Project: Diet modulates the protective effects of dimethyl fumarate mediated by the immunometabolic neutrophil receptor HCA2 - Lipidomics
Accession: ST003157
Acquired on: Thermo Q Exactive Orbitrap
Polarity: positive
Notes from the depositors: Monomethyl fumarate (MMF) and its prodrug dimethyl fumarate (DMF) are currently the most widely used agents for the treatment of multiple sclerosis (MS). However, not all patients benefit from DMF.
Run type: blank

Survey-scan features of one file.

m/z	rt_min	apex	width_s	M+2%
432.282	13.71	7.6e3	243	-
565.569	13.73	2.7e4	13	-
587.551	13.73	2.6e4	13	-
456.840	13.75	8.3e3	91	-
1012.793	13.78	7.0e3	25	-
966.232	13.80	1.6e4	10	82
407.010	13.83	7.0e3	27	-
996.316	13.85	3.5e4	10	86
524.828	13.88	7.1e3	91	-
884.819	14.00	8.1e3	50	-
1020.343	14.03	2.2e4	10	72
784.669	14.17	1.7e4	15	-
700.837	14.20	6.8e3	98	-
513.424	14.25	7.3e3	249	-
438.913	14.27	2.2e4	916	-
506.901	14.27	2.1e4	903	-
1049.769	14.27	9.4e3	36	-
332.163	14.27	6.9e3	168	-
1008.804	14.27	6.8e3	27	-
1324.396	14.30	1.2e4	6	-
535.470	14.30	1.0e4	7	-
532.883	14.30	9.5e3	153	-
882.866	14.30	8.8e3	63	-
1077.798	14.30	7.3e3	16	-
575.849	14.30	7.2e3	75	-
706.934	14.30	6.9e3	10	-
874.269	14.32	1.1e4	6	-
870.856	14.32	1.0e4	39	-
750.796	14.32	9.6e3	25	-
982.816	14.32	9.2e3	36	-
1020.793	14.32	9.1e3	30	-
928.844	14.32	9.1e3	33	-
600.870	14.32	8.6e3	137	-
861.816	14.32	8.5e3	22	-
302.020	14.32	7.7e3	210	-
1168.753	14.32	7.6e3	14	-
688.523	14.32	7.4e3	90	-
812.901	14.32	7.2e3	115	-
429.241	14.32	7.2e3	328	-
966.823	14.32	7.1e3	24	-
929.803	14.32	7.0e3	26	-
397.311	14.32	6.8e3	307	-
886.842	14.34	9.2e3	133	-
1098.808	14.34	7.5e3	26	-
687.205	14.34	7.3e3	162	-
1022.815	14.37	1.0e4	18	-
1199.762	14.37	9.0e3	16	-
1036.768	14.37	8.7e3	27	-
1128.793	14.37	8.4e3	30	-
940.811	14.37	7.5e3	19	-
1009.810	14.37	7.4e3	32	-
1084.784	14.37	7.2e3	16	-
899.853	14.37	7.2e3	10	-
804.834	14.39	1.3e4	41	-
778.855	14.39	1.1e4	192	-
1178.779	14.39	8.5e3	41	-
938.842	14.39	8.4e3	11	-
736.845	14.39	8.1e3	85	-
1209.788	14.39	7.8e3	28	-
938.788	14.39	7.5e3	13	-
420.333	14.39	7.0e3	163	-
502.973	14.39	6.8e3	159	-
452.929	14.41	1.6e4	157	-
1160.345	14.44	1.1e4	7	-
954.830	14.44	9.4e3	23	-
914.830	14.44	9.2e3	207	-
475.416	14.44	8.0e3	126	-
553.461	14.46	1.8e4	13	-
771.856	14.46	6.8e3	118	-
569.435	14.48	1.5e4	12	-
977.804	14.51	1.0e4	15	-
1130.302	14.56	1.3e4	7	102
464.852	14.56	9.7e3	12	-
464.894	14.58	7.7e3	25	-
617.514	14.66	2.6e4	16	-
638.574	14.70	9.0e3	10	-
407.046	14.73	1.8e4	27	-
407.010	14.73	1.1e4	27	-
740.643	14.78	9.4e3	10	-
767.603	14.78	8.3e3	47	-
686.872	14.78	7.4e3	40	-
703.551	14.85	1.3e4	28	-
693.567	14.85	1.2e4	18	-
1004.806	14.85	7.7e3	12	-
793.829	14.85	7.0e3	13	-
737.858	14.85	7.0e3	7	-
510.893	14.90	1.6e4	28	-
948.877	14.95	7.6e3	31	-
960.775	15.00	7.4e3	52	-
1012.788	15.00	7.1e3	11	-
1008.802	15.08	8.7e3	43	-
1037.785	15.08	6.8e3	16	-
922.760	15.10	1.3e4	34	-
916.799	15.10	1.2e4	85	-
924.774	15.10	9.9e3	37	-
932.797	15.10	7.9e3	12	-
513.425	15.10	7.2e3	67	-
919.821	15.10	7.0e3	39	-
908.781	15.13	1.5e4	21	-
870.801	15.13	9.6e3	58	-
881.761	15.13	8.8e3	20	-
1070.335	15.15	3.2e4	9	-
982.817	15.15	7.7e3	17	-
1057.822	15.15	6.7e3	37	-
884.818	15.18	7.4e3	57	-
976.852	15.23	6.8e3	16	-
560.873	15.28	1.2e4	849	-
979.824	15.28	9.1e3	21	-
958.822	15.28	7.6e3	18	-
761.098	15.28	7.5e3	68	-
346.010	15.28	7.5e3	320	-
688.524	15.28	6.8e3	61	-
832.797	15.28	6.7e3	13	-
954.833	15.30	1.1e4	48	-
1098.811	15.30	9.8e3	40	-
1178.782	15.30	9.2e3	42	-
772.886	15.30	9.1e3	65	-
986.803	15.30	7.6e3	28	-
989.837	15.30	7.0e3	9	-
385.348	15.30	7.0e3	276	-
767.604	15.30	6.9e3	18	-
1206.814	15.30	6.9e3	24	-
944.803	15.33	7.8e3	49	-
825.521	15.33	7.2e3	112	-
1016.804	15.35	9.1e3	65	-
890.834	15.35	8.5e3	36	-
900.783	15.35	8.1e3	28	-
1250.756	15.35	6.8e3	15	-
1026.810	15.35	6.7e3	13	-
908.864	15.43	7.0e3	12	-
795.635	15.48	1.0e4	21	-
605.512	15.50	1.1e4	12	-
1234.363	15.50	1.1e4	8	-
948.877	15.50	1.0e4	45	-
860.858	15.50	9.0e3	175	-
975.818	15.50	9.0e3	16	-
1036.761	15.50	8.9e3	23	-
982.817	15.50	8.2e3	15	-
937.749	15.50	7.0e3	12	-
948.286	15.55	2.5e4	8	-
1236.361	15.55	1.7e4	8	-
947.287	15.55	1.6e4	8	-
1022.818	15.55	1.4e4	42	-
633.508	15.55	1.2e4	33	-
1260.783	15.55	1.2e4	20	-
1047.807	15.55	1.1e4	17	-
570.549	15.55	1.1e4	161	-
940.813	15.55	1.0e4	70	-
696.824	15.55	9.9e3	129	-
1077.800	15.55	9.5e3	66	-
709.518	15.55	9.0e3	115	-
944.805	15.55	8.8e3	45	-
867.876	15.55	8.7e3	19	-
363.311	15.55	8.4e3	199	-
548.889	15.55	8.3e3	35	-
397.311	15.55	8.3e3	17	-
284.295	15.55	8.2e3	240	-
443.206	15.55	7.5e3	75	-
478.845	15.55	6.9e3	68	-
628.553	15.57	1.4e4	174	-
914.829	15.57	1.3e4	36	-
818.853	15.57	1.2e4	51	-
996.829	15.57	9.9e3	11	-
943.815	15.57	8.9e3	16	-
954.832	15.57	8.8e3	39	-
793.828	15.57	8.6e3	29	-
980.802	15.57	8.5e3	45	-
668.857	15.57	8.4e3	195	-
737.858	15.57	8.4e3	22	-
936.831	15.57	8.3e3	14	-
897.880	15.57	8.1e3	10	-
984.787	15.57	7.9e3	13	-
1215.747	15.57	7.8e3	12	-
754.859	15.57	7.5e3	46	-
1019.033	15.57	7.5e3	42	-
802.868	15.57	7.4e3	15	-
1084.852	15.57	7.1e3	12	-
861.815	15.57	7.1e3	16	-
913.872	15.57	6.9e3	17	-
930.779	15.59	1.2e4	41	-
750.797	15.59	1.0e4	121	-
1195.768	15.59	8.5e3	33	-
717.565	15.59	7.6e3	30	-
672.527	15.59	7.5e3	11	-
732.550	15.59	7.4e3	32	-
570.960	15.59	7.1e3	12	-
522.599	15.59	7.0e3	100	-
1204.317	15.62	1.5e4	8	103
921.848	15.62	1.1e4	62	-
536.880	15.62	1.0e4	107	-
964.871	15.62	1.0e4	36	-
1199.762	15.62	1.0e4	41	-
600.870	15.62	9.2e3	62	-
929.804	15.64	1.0e4	21	-
533.456	15.64	7.2e3	60	-
696.849	15.64	6.9e3	11	-
731.581	15.66	1.0e4	16	-
736.845	15.68	9.2e3	13	-
1006.831	15.68	9.1e3	10	-
938.843	15.71	8.4e3	12	-
